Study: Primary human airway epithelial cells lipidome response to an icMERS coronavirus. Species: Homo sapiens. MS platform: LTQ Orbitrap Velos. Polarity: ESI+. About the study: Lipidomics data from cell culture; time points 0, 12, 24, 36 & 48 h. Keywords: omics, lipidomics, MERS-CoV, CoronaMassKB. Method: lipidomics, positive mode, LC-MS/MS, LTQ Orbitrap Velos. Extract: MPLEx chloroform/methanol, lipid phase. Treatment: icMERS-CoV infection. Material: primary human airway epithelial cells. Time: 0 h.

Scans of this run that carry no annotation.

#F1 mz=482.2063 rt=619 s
* 134.0272=17
* 140.0560=16
* 210.1045=24
* 215.0286=19
* 225.0909=31
* 258.0425=21
* 267.1091=16
* 309.2010=20
* 334.2326=15
* 339.0716=14
* 342.2250=14
* 347.3007=30
* 352.3172=18
* 358.2367=21
* 381.3635=16
* 389.2097=15
* 394.2426=20
* 397.1587=15
* 406.2017=28
* 407.3721=17
* 410.1465=18
* 419.2162=32
* 422.2970=18
* 423.2191=34
* 424.2725=72
* 429.4122=23
* 433.3557=14
* 436.3932=25
* 446.1585=52
* 447.2389=80
* 450.1295=33
* 463.4949=109
* 464.2862=329
* 465.1846=1000
* 465.8643=32
* 473.8241=40

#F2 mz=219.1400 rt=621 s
* 70.9420=19
* 81.0778=13
* 91.0585=563
* 95.1175=19
* 97.1019=18
* 123.0370=28
* 131.0918=12
* 136.0328=25
* 137.0253=15
* 141.0746=170
* 145.1292=41
* 147.1065=15
* 149.1264=180
* 157.1324=17
* 159.0803=138
* 160.1889=12
* 161.1093=47
* 162.0547=30
* 163.1163=161
* 169.1171=12
* 175.1360=42
* 176.1578=29
* 177.1687=157
* 178.0065=67
* 191.2310=231
* 192.1528=27
* 201.1424=1000
* 201.8398=68

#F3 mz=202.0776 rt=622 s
* 124.0293=20
* 129.9616=10
* 133.9317=31
* 139.9823=40
* 141.1651=391
* 142.0732=556
* 143.1508=57
* 155.1778=20
* 156.1590=18
* 157.0471=13
* 159.1546=80
* 160.1126=135
* 161.0383=15
* 165.9720=32
* 169.1016=22
* 183.1636=87
* 184.1449=1000
* 185.1431=320

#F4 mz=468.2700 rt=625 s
* 185.1280=54
* 226.1174=44
* 243.1831=49
* 323.8837=62
* 326.2483=48
* 351.0695=52
* 352.2065=43
* 357.1573=46
* 367.2776=46
* 380.2890=47
* 381.3345=64
* 384.2058=53
* 388.2554=88
* 389.2351=116
* 390.2846=344
* 392.3010=87
* 394.3181=88
* 405.3994=65
* 407.3155=61
* 408.2996=174
* 409.3526=92
* 410.2480=439
* 411.1843=129
* 412.0898=179
* 415.3720=64
* 422.4066=66
* 423.3898=61
* 424.1791=70
* 433.2350=171
* 434.2482=56
* 435.3431=146
* 436.2486=572
* 437.0102=46
* 449.3677=110
* 450.3434=1000
* 451.2546=645

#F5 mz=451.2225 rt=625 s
* 95.0497=34
* 105.0333=63
* 106.9022=36
* 109.1093=34
* 109.1188=42
* 117.0099=60
* 120.0433=32
* 121.9757=44
* 123.0809=35
* 165.0305=115
* 169.1798=35
* 175.0147=68
* 260.8494=47
* 273.3324=30
* 273.3412=29
* 321.0233=52
* 321.3626=36
* 331.1299=1000
* 335.1794=38
* 339.0406=132
* 369.1751=60
* 376.2594=67
* 377.0915=404
* 377.2557=62
* 378.2654=103
* 387.1922=380
* 388.4185=34
* 395.1012=726
* 433.1527=406
* 451.2253=245

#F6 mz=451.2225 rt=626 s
* 221.0926=39
* 237.2463=37
* 254.1360=30
* 268.0602=29
* 277.2466=33
* 281.2658=25
* 294.3117=44
* 325.1431=25
* 329.2093=38
* 331.0904=54
* 333.2025=26
* 335.2970=38
* 347.3295=53
* 351.3340=28
* 359.0350=47
* 363.1807=39
* 364.2622=28
* 376.3633=94
* 377.2601=117
* 378.3654=71
* 381.0690=30
* 387.2574=496
* 391.1519=240
* 392.2973=33
* 393.3051=111
* 395.1066=896
* 405.3149=97
* 406.2206=78
* 407.2807=45
* 409.2820=38
* 410.2057=25
* 415.2141=107
* 416.3549=32
* 419.3192=48
* 433.1842=1000
* 434.3075=251

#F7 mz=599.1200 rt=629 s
* 159.0581=40
* 166.1735=59
* 184.1165=502
* 202.1932=25
* 216.0127=395
* 243.9792=20
* 298.1847=1000
* 302.2135=213
* 333.2000=31
* 385.2455=254
* 411.3037=36
* 424.2713=30
* 425.0265=43
* 439.1930=20
* 441.2827=24
* 451.2342=26
* 453.0811=58
* 459.2282=117
* 467.4077=333
* 469.1820=21
* 499.3322=836
* 505.5541=35
* 511.2773=52
* 512.4561=61
* 520.4479=31
* 523.2958=42
* 525.3315=52
* 539.3680=58
* 554.3716=29
* 555.2304=58
* 563.4454=42
* 564.4310=26
* 580.4271=59
* 581.2912=281
* 582.2129=172
* 590.9664=22

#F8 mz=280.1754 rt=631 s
* 105.0334=838
* 110.1483=676
* 149.0239=1000
* 210.2254=607

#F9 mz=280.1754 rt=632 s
* 88.9906=376
* 105.0647=16
* 106.9807=12
* 118.9921=12
* 144.9906=1000
* 149.9986=10
* 150.9659=234
* 166.1759=15
* 167.0197=10
* 179.0889=13
* 202.1782=12
* 205.0216=23
* 206.0338=64
* 206.9972=282
* 220.2521=21
* 223.2117=23
* 224.2453=18
* 234.1429=27
* 243.2573=12
* 248.0653=13
* 261.1164=40
* 262.9461=860

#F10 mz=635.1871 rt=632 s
* 151.0874=52
* 171.1868=235
* 227.0711=45
* 255.1554=51
* 309.3284=43
* 327.2871=40
* 337.2982=89
* 369.1689=96
* 397.4418=47
* 449.3452=52
* 457.2449=45
* 475.2454=75
* 486.3858=64
* 491.4001=45
* 493.4278=55
* 515.2977=74
* 519.3550=52
* 521.5317=103
* 522.4772=105
* 527.2188=43
* 535.4205=41
* 537.4202=52
* 547.4598=82
* 560.3491=56
* 573.5799=117
* 575.4142=58
* 577.4652=111
* 591.2049=259
* 592.0540=72
* 598.8268=69
* 601.6437=44
* 604.6230=50
* 617.1476=1000
* 618.2505=341
* 633.3686=50
* 635.1938=378

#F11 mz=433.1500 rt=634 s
* 147.1166=19
* 241.1898=14
* 255.2890=12
* 265.1453=11
* 269.2065=23
* 279.1540=16
* 297.2952=24
* 301.1634=18
* 321.0387=199
* 322.9641=36
* 347.1654=39
* 361.4029=14
* 375.1541=14
* 377.1743=630
* 379.3545=100
* 397.3731=640
* 398.3211=28
* 415.3648=1000
* 416.2626=51

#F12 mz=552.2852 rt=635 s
* 116.1070=558
* 177.2218=119
* 211.9576=115
* 329.0000=123
* 331.1292=332
* 377.0890=161
* 387.1915=527
* 433.1541=1000
* 465.1789=494
* 503.2194=105
* 545.7205=101

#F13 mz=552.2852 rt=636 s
* 163.9014=27
* 223.1318=20
* 239.1915=32
* 295.1692=16
* 297.1541=22
* 327.2555=24
* 367.4386=29
* 370.9480=34
* 380.3259=14
* 387.3339=16
* 393.1708=25
* 394.3529=17
* 423.0316=22
* 432.1914=14
* 450.3257=32
* 463.4619=16
* 464.4374=51
* 465.2076=1000
* 467.1314=25
* 476.3561=27
* 477.4289=26
* 491.4286=16
* 492.4376=57
* 493.2964=48
* 494.3845=51
* 496.5493=17
* 503.9106=14
* 506.4868=14
* 507.3165=15
* 516.4772=51
* 517.4286=61
* 524.4744=18
* 533.4184=27
* 534.4299=182
* 535.3508=166
* 543.2419=32

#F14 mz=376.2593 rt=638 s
* 209.1681=183
* 210.1191=26
* 222.1372=40
* 272.8610=26
* 275.2073=25
* 292.3044=40
* 293.2292=874
* 302.2969=441
* 321.0887=31
* 331.3372=35
* 358.2991=1000

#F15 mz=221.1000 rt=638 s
* 79.0803=12
* 92.1015=29
* 105.0334=24
* 111.0767=28
* 117.1407=132
* 119.1263=33
* 120.9093=88
* 128.9974=12
* 137.0395=28
* 147.1648=20
* 149.1928=74
* 165.1801=490
* 175.8595=13
* 179.0766=152
* 180.2126=28
* 193.1378=122
* 203.1712=1000

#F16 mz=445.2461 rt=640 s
* 221.1245=26
* 237.2910=16
* 243.1538=10
* 248.0936=20
* 253.2773=11
* 261.0782=14
* 262.1356=20
* 295.2631=19
* 297.2633=15
* 308.9876=51
* 313.1928=16
* 319.2673=14
* 323.2346=30
* 325.1854=19
* 340.1850=15
* 341.0739=60
* 357.3499=18
* 359.2291=23
* 377.3622=14
* 384.4211=30
* 385.2896=26
* 386.3481=12
* 387.2896=35
* 389.3235=16
* 399.3385=13
* 401.2268=12
* 409.3870=40
* 410.1325=22
* 413.2928=21
* 415.2455=13
* 426.5014=34
* 427.2557=281
* 428.1552=888
* 429.0663=1000
* 429.8009=49
* 436.8480=49

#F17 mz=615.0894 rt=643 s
* 140.1155=84
* 240.1236=239
* 325.0262=92
* 355.1628=96
* 357.0630=360
* 358.1516=455
* 359.1456=256
* 360.1389=185
* 376.3253=126
* 385.2592=90
* 395.1369=67
* 427.3881=80
* 429.3147=91
* 474.4915=81
* 475.5353=212
* 476.4835=204
* 483.1570=69
* 485.3246=68
* 487.4885=170
* 495.1573=71
* 501.4406=186
* 502.4516=443
* 503.4790=390
* 521.3873=81
* 543.3692=90
* 555.5350=190
* 557.4421=478
* 559.2799=98
* 571.0684=304
* 579.4764=127
* 580.4146=83
* 583.4525=103
* 585.6522=94
* 596.5486=194
* 597.4341=1000
* 598.3550=167

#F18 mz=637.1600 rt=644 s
* 113.0597=304
* 125.0485=51
* 153.1022=50
* 193.0508=89
* 276.2764=50
* 301.1658=56
* 339.8256=60
* 577.1336=1000
* 593.0502=114
* 620.6137=53

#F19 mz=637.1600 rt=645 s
* 261.1805=18
* 301.1779=35
* 302.2897=22
* 352.2795=22
* 421.3080=20
* 449.4231=21
* 451.3922=19
* 466.2336=19
* 485.3804=20
* 488.3009=29
* 490.4876=39
* 491.6563=17
* 499.5435=23
* 507.3628=48
* 517.3704=21
* 519.7965=22
* 533.1124=17
* 534.3862=24
* 562.5600=20
* 575.2956=19
* 577.1865=1000
* 578.3062=140
* 579.3040=36
* 590.4351=25
* 591.5964=22
* 593.0716=93
* 594.1951=318
* 601.7849=37
* 602.6530=17
* 606.4954=28
* 609.3892=51
* 618.7150=35
* 619.3949=237
* 620.5161=99
* 628.4285=43
* 635.0873=16

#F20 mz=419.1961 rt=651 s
* 127.1307=150
* 149.0816=54
* 152.9848=37
* 193.2219=66
* 197.1318=33
* 221.2336=70
* 231.2716=44
* 233.1433=55
* 237.2350=69
* 245.2102=166
* 247.2792=36
* 248.2597=60
* 275.1765=253
* 289.3541=59
* 293.2722=142
* 297.1194=148
* 301.2111=336
* 306.3354=32
* 317.2636=91
* 331.3707=49
* 341.2116=65
* 342.2730=40
* 345.2392=43
* 349.3049=34
* 351.3089=37
* 359.3879=75
* 361.3211=124
* 363.0357=204
* 373.3679=45
* 374.2948=40
* 383.3459=139
* 384.2672=89
* 391.3272=70
* 400.3887=68
* 401.3113=1000
* 402.2875=766

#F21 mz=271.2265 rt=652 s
* 113.0895=42
* 123.0401=36
* 125.0569=22
* 136.9533=38
* 140.0756=18
* 147.1659=20
* 151.1154=28
* 154.1272=18
* 155.0166=35
* 157.0735=26
* 163.1634=36
* 165.1384=42
* 167.0678=20
* 169.1489=32
* 171.1441=28
* 173.1119=29
* 179.1063=27
* 183.1475=24
* 187.1122=28
* 195.2426=48
* 197.1600=55
* 201.1121=47
* 207.2469=22
* 209.1731=38
* 211.2136=153
* 213.1082=22
* 215.1841=157
* 217.1109=58
* 217.7530=31
* 225.2238=172
* 227.2129=55
* 229.0177=61
* 235.2563=156
* 243.2043=229
* 253.1554=1000
* 254.2802=126

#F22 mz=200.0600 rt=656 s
* 116.1273=16
* 139.1207=142
* 140.1436=252
* 158.0995=1000
* 158.8888=109
* 163.1258=22
* 164.1548=24
* 165.1605=13
* 175.2101=10
* 182.1465=193
* 183.0902=31

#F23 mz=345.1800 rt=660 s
* 105.0480=409
* 105.9949=280
* 107.1154=87
* 123.0841=15
* 151.0416=20
* 162.9773=15
* 193.1919=30
* 203.1481=54
* 207.0922=151
* 221.0988=80
* 222.0541=104
* 223.1147=525
* 224.0923=574
* 225.1152=886
* 226.2042=73
* 240.3006=62
* 241.2303=129
* 242.2594=152
* 249.1879=29
* 251.1623=55
* 267.2004=23
* 269.2285=17
* 271.1948=22
* 275.2639=31
* 284.3444=24
* 285.2336=63
* 287.2799=59
* 288.1870=26
* 289.2340=71
* 299.2555=56
* 303.2404=29
* 309.2221=61
* 317.2691=43
* 326.2744=32
* 327.2133=1000
* 328.3007=147

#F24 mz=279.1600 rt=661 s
* 105.0332=40
* 116.9616=24
* 121.1577=30
* 123.1239=26
* 133.0746=27
* 137.0975=25
* 142.0120=55
* 142.9703=68
* 147.0735=29
* 148.9834=187
* 151.0582=26
* 157.0714=141
* 159.1203=55
* 161.0822=28
* 163.1441=29
* 165.1845=40
* 167.1001=36
* 181.0889=29
* 183.1649=30
* 187.1031=25
* 195.1281=41
* 201.1209=44
* 203.1289=56
* 205.0146=1000
* 219.0600=78
* 221.1265=93
* 223.1773=63
* 233.0941=175
* 235.1666=27
* 237.1906=55
* 243.1349=143
* 247.0710=75
* 251.1199=40
* 260.2077=35
* 261.1214=860
* 262.0664=29

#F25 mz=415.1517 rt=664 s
* 119.0431=322
* 127.0068=17
* 132.9970=21
* 141.9573=92
* 142.9908=101
* 155.1333=12
* 155.9845=153
* 159.0204=12
* 247.0300=178
* 253.1483=15
* 259.1532=11
* 261.0313=167
* 277.0993=21
* 279.0717=1000
* 283.1274=14
* 293.0885=71
* 295.0935=87
* 327.0272=20
* 351.2978=13
* 354.2316=10
* 355.2665=14
* 357.2027=16
* 369.2387=16
* 379.2958=32
* 383.2011=26
* 396.2714=29
* 397.3226=162
* 398.2682=28

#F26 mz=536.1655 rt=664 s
* 147.0653=16
* 149.0446=486
* 167.0551=165
* 221.0840=99
* 223.0630=100
* 225.0426=33
* 239.0943=69
* 281.0506=523
* 283.0297=14
* 297.0821=12
* 299.0612=1000
* 326.9648=45
* 341.0172=70
* 344.9758=195
* 355.0696=20
* 359.0277=162
* 415.0358=453
* 503.1072=31

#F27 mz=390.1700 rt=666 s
* 154.1163=10
* 205.2102=12
* 223.1350=32
* 253.1624=10
* 261.2604=10
* 270.0769=13
* 279.0947=11
* 288.1994=72
* 289.1206=131
* 292.2392=17
* 306.1605=603
* 307.1214=74
* 309.2661=11
* 313.2476=10
* 325.1383=203
* 327.2880=22
* 329.2219=68
* 330.1400=26
* 331.2384=18
* 332.1808=18
* 333.1890=96
* 334.1437=86
* 337.2084=12
* 344.2327=10
* 345.2022=49
* 355.1977=56
* 362.2605=70
* 371.1403=52
* 372.1690=1000
* 373.1022=150

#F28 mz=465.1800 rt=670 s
* 331.1813=44
* 369.1688=16
* 377.1783=24
* 386.2914=13
* 387.2501=675
* 388.0556=15
* 392.3286=25
* 409.1961=225
* 433.1928=1000
* 433.8358=44

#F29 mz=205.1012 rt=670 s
* 83.1081=102
* 95.1082=51
* 97.0520=87
* 119.1032=219
* 121.0660=320
* 123.1474=322
* 142.9972=58
* 145.0883=306
* 147.1885=173
* 148.9665=651
* 159.8983=204
* 161.1004=167
* 177.1935=827
* 187.1369=1000
* 197.0454=228
* 199.0306=333
* 200.2233=340
* 201.0654=468

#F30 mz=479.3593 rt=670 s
* 102.1278=141
* 103.1311=64
* 226.2182=41
* 269.7081=39
* 303.8035=32
* 308.1967=686
* 316.9863=43
* 331.1289=201
* 369.1812=37
* 374.2432=350
* 377.0917=55
* 377.2303=55
* 387.1948=158
* 392.2538=1000
* 418.3337=36
* 418.7622=35
* 423.1304=58
* 433.1539=277
* 464.0630=35

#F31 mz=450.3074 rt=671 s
* 93.9056=78
* 99.0143=56
* 105.9847=61
* 137.9014=56
* 147.8431=61
* 162.0732=58
* 308.1968=1000
* 374.2438=383
* 392.2536=447

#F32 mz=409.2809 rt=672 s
* 92.0808=73
* 105.0336=124
* 140.1067=307
* 190.0685=75
* 193.2049=88
* 196.2368=72
* 313.1206=138
* 331.1294=1000
* 357.2784=130
* 373.4626=75
* 374.3044=194
* 377.0908=887

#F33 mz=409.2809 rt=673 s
* 109.1117=19
* 179.0724=23
* 185.2051=42
* 197.1732=20
* 209.1188=18
* 233.1230=26
* 237.1976=22
* 241.1721=21
* 251.1301=26
* 267.2101=17
* 287.1859=67
* 289.2156=24
* 293.2278=22
* 305.2410=17
* 308.3235=28
* 317.3589=17
* 331.0871=247
* 347.3607=26
* 349.3134=127
* 350.1481=18
* 351.2375=43
* 353.0476=35
* 355.4322=29
* 356.3537=39
* 363.3676=83
* 365.2554=28
* 367.2837=17
* 373.3891=47
* 374.3578=57
* 375.1282=22
* 377.0762=369
* 378.0531=28
* 381.2269=20
* 391.2739=1000
* 392.2499=738
* 393.2116=25

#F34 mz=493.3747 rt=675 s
* 102.1372=932
* 118.0857=46
* 245.1485=11
* 247.1998=11
* 265.3218=13
* 271.1548=19
* 304.3247=14
* 307.2668=21
* 325.3374=43
* 338.3226=10
* 345.3152=12
* 349.2868=11
* 355.2635=11
* 363.3676=15
* 375.3120=12
* 380.4279=58
* 381.3761=87
* 392.2628=1000
* 393.3588=30
* 405.2368=19
* 408.3443=14
* 409.3425=20
* 417.3546=15
* 419.2872=38
* 430.3087=14
* 431.4482=19
* 433.3124=107
* 434.2468=43
* 435.3900=65
* 437.3441=11
* 447.2983=11
* 451.2973=124
* 457.2398=57
* 458.3121=18
* 475.2812=264
* 476.3446=119

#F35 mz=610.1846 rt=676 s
* 91.0573=16
* 147.0658=16
* 149.0221=17
* 149.0447=443
* 167.0552=153
* 191.0337=94
* 193.0493=90
* 209.0452=12
* 221.0842=500
* 223.0628=14
* 225.0428=70
* 237.0753=110
* 239.0947=339
* 266.9990=94
* 268.9770=35
* 281.0508=271
* 283.0296=15
* 285.0093=994
* 299.0614=499
* 326.9644=23
* 339.0356=16
* 341.0161=13
* 344.9759=151
* 355.0697=1000
* 359.0278=41
* 359.0773=16
* 373.0814=18
* 383.0754=82
* 385.0920=87
* 400.9843=255
* 415.0364=86
* 418.9949=190
* 429.1176=170
* 531.0931=23
* 549.0999=10
* 593.1282=231

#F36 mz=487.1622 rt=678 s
* 197.1208=66
* 237.1971=62
* 252.2277=107
* 295.1707=82
* 297.2443=110
* 313.3101=64
* 314.3175=81
* 337.1198=73
* 339.3080=78
* 340.2216=71
* 353.2469=62
* 357.1968=90
* 367.2738=143
* 368.2277=77
* 371.3709=77
* 375.2304=110
* 381.2726=91
* 402.3128=59
* 410.0887=141
* 411.3618=143
* 413.2660=169
* 417.2272=88
* 425.4105=91
* 427.3387=516
* 428.4138=71
* 429.3044=364
* 431.3988=67
* 441.3784=101
* 443.4637=92
* 451.3064=210
* 453.3919=64
* 468.4293=371
* 469.3375=878
* 470.2824=673
* 478.1084=1000
* 478.9985=87

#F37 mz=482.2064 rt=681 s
* 123.1196=14
* 195.1778=16
* 279.2922=12
* 321.3405=13
* 350.3468=14
* 352.2980=13
* 362.4452=14
* 364.3256=18
* 368.1959=18
* 369.2726=17
* 377.2203=14
* 390.1292=15
* 393.3862=99
* 394.3159=162
* 395.3181=81
* 403.3224=27
* 404.2781=22
* 406.3806=13
* 408.1862=11
* 420.1723=11
* 422.2041=38
* 423.3156=50
* 424.3590=74
* 435.4273=19
* 436.4967=18
* 437.4785=21
* 446.3919=46
* 447.2556=61
* 448.2911=17
* 450.4497=22
* 461.4238=20
* 463.3786=44
* 464.3652=238
* 465.2703=1000
* 466.1854=19
* 470.5357=19

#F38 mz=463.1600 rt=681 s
* 147.1166=14
* 275.0077=158
* 351.0390=199
* 376.2597=25
* 407.1013=1000
* 463.1642=312

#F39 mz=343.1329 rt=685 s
* 105.0141=525
* 209.0768=16
* 221.0592=255
* 223.0404=1000
* 249.0623=22
* 325.1989=24

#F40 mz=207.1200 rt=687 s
* 91.0615=261
* 123.0866=72
* 129.0715=1000
* 137.1113=56
* 147.1627=28
* 149.1857=41
* 151.1407=56
* 163.2084=19
* 165.1625=21
* 179.1690=43
* 189.1125=169
